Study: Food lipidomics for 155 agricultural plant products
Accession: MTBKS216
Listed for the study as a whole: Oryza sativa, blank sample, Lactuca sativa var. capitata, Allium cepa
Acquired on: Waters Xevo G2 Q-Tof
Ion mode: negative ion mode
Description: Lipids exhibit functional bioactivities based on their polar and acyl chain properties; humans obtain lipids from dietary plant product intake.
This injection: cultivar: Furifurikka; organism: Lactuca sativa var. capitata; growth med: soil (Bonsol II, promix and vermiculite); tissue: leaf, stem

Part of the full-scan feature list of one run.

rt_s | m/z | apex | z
631 | 699.5032 | 2.3e2 | -
631 | 100.9339 | 1.7e2 | -
631 | 123.0557 | 2.9e2 | -
632 | 938.5442 | 3.6e2 | -
632 | 952.5064 | 2.5e2 | -
632 | 137.0102 | 2.1e2 | -
632 | 673.4626 | 1.8e2 | -
632 | 144.8848 | 5.4e2 | -
632 | 224.8993 | 1.6e2 | -
633 | 134.0338 | 3.2e2 | -
633 | 673.4795 | 3.5e2 | -
633 | 938.5259 | 2.3e2 | -
633 | 757.4487 | 2.0e2 | -
633 | 197.8084 | 3.8e2 | -
633 | 121.0400 | 1.7e2 | -
634 | 124.0524 | 4.0e2 | -
634 | 691.4265 | 3.2e2 | -
634 | 123.0564 | 1.8e2 | -
634 | 142.8860 | 2.0e2 | -
634 | 322.7188 | 2.8e2 | -
634 | 134.0380 | 1.6e2 | -
634 | 824.5456 | 1.6e2 | -
634 | 231.9292 | 2.8e2 | -
634 | 146.9681 | 1.7e2 | -
634 | 158.9756 | 1.6e2 | -
635 | 125.0372 | 1.9e2 | -
635 | 136.0517 | 2.0e2 | -
635 | 669.4445 | 6.9e2 | 1
635 | 124.0493 | 3.2e2 | -
635 | 696.4773 | 6.2e2 | -
635 | 756.4364 | 4.8e2 | -
636 | 951.5065 | 7.1e2 | -
636 | 320.7149 | 3.6e2 | -
636 | 939.5468 | 5.5e2 | -
636 | 670.4633 | 3.1e2 | -
636 | 753.4400 | 1.8e2 | -
637 | 144.8802 | 3.3e2 | -
637 | 691.4298 | 2.0e2 | -
637 | 697.4761 | 4.9e2 | -
637 | 106.0416 | 1.6e2 | -
637 | 157.9340 | 1.6e2 | -
638 | 694.4576 | 5.1e2 | -
638 | 951.5050 | 5.3e2 | -
638 | 694.4455 | 2.8e2 | -
638 | 187.9435 | 2.2e2 | -
638 | 320.7171 | 1.7e2 | -
638 | 123.0558 | 1.7e2 | -
639 | 318.7168 | 2.6e2 | -
639 | 322.7117 | 3.6e2 | -
639 | 670.4595 | 3.7e2 | -
639 | 182.8382 | 1.9e2 | -
639 | 758.4641 | 3.2e2 | -
640 | 697.4777 | 5.3e2 | 1
640 | 197.8077 | 2.5e2 | -
640 | 106.0453 | 1.7e2 | -
640 | 142.8818 | 3.6e2 | -
640 | 694.4596 | 3.2e2 | -
640 | 195.8063 | 2.0e2 | -
641 | 320.7109 | 3.5e2 | -
641 | 696.4690 | 6.6e2 | -
641 | 734.4651 | 1.8e2 | -
641 | 729.4361 | 1.8e2 | -
642 | 139.0066 | 3.5e2 | -
642 | 691.4374 | 3.0e2 | -
642 | 146.9660 | 2.3e2 | -
642 | 144.8838 | 2.3e2 | -
643 | 199.8059 | 3.6e2 | -
643 | 127.0499 | 3.5e2 | -
643 | 322.7169 | 2.4e2 | -
643 | 739.4489 | 2.2e2 | -
643 | 123.0557 | 1.9e2 | -
643 | 144.8809 | 2.4e2 | -
643 | 757.4451 | 1.6e2 | -
644 | 672.4721 | 6.1e2 | -
644 | 791.3958 | 1.7e2 | -
644 | 691.4443 | 2.9e2 | -
644 | 793.4232 | 3.0e2 | -
644 | 100.9350 | 2.5e2 | -
645 | 195.8147 | 2.4e2 | -
645 | 729.4213 | 1.7e2 | -
645 | 937.5440 | 6.2e2 | 1
645 | 109.0376 | 4.5e2 | -
645 | 136.0467 | 3.4e2 | -
645 | 127.0570 | 1.6e2 | -
645 | 694.4513 | 3.6e2 | -
646 | 756.4614 | 2.8e2 | -
646 | 938.5346 | 3.1e2 | -
646 | 697.4903 | 4.4e2 | -
646 | 758.4566 | 3.6e2 | -
646 | 106.0425 | 2.6e2 | -
646 | 320.7157 | 2.5e2 | -
647 | 100.9336 | 2.8e2 | -
647 | 322.7149 | 2.1e2 | -
648 | 691.4327 | 2.4e2 | -
648 | 731.4457 | 1.9e2 | -
648 | 127.0502 | 1.6e2 | -
648 | 691.4220 | 1.9e2 | -
649 | 696.4735 | 5.7e2 | -
649 | 670.4604 | 2.8e2 | -
649 | 144.8848 | 3.7e2 | -
